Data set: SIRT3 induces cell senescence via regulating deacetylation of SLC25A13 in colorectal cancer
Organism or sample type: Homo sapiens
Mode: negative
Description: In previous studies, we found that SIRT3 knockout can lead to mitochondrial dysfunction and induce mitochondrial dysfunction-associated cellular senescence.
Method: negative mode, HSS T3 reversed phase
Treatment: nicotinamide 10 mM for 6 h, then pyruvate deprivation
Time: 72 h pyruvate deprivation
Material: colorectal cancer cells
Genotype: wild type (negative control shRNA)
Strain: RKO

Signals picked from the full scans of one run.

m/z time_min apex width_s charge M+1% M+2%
540.329 12.05 2.2e5 9 - - -
215.164 12.05 1.9e5 6 - - -
480.344 12.06 1.6e5 12 - - -
134.045 12.08 1.8e6 11 - - -
548.295 12.08 2.7e5 8 - - -
374.138 12.09 3.5e5 6 - - -
241.180 12.09 1.8e5 15 - - -
157.085 12.09 1.6e5 31 - - -
390.238 12.13 6.2e5 5 - - -
96.836 12.13 5.1e5 9 - - -
119.023 12.13 1.6e5 13 - - -
552.329 12.14 4.7e5 6 - - -
305.247 12.14 2.6e5 9 - - -
132.922 12.16 1.7e6 8 - - -
502.292 12.16 1.5e6 5 1 31 -
269.130 12.16 1.1e6 81 1 18 -
835.529 12.16 1.0e6 11 1 31 -
488.079 12.16 6.0e5 5 - - -
810.526 12.16 5.0e5 10 1 49 -
580.232 12.16 4.7e5 11 1 33 -
883.530 12.16 4.3e5 10 1 43 -
91.028 12.16 2.7e5 16 - - -
164.033 12.16 2.4e5 7 - - -
451.149 12.16 2.4e5 4 - - -
473.170 12.16 2.2e5 4 - - -
857.515 12.16 2.0e5 14 - - -
233.153 12.16 1.7e5 6 - - -
118.925 12.17 9.0e5 14 - - -
92.023 12.17 6.6e5 99 - - -
528.271 12.17 4.4e5 9 - - -
205.965 12.17 4.4e5 57 - - -
885.546 12.17 4.0e5 15 1 50 -
118.931 12.17 3.2e5 10 - - -
876.503 12.17 2.2e5 13 1 73 -
115.914 12.17 2.1e5 11 - - -
116.922 12.17 1.9e5 9 - - -
283.227 12.17 1.7e5 6 - - -
89.510 12.17 1.7e5 16 - - -
115.923 12.17 1.6e5 10 - - -
190.072 12.17 1.5e5 48 - - -
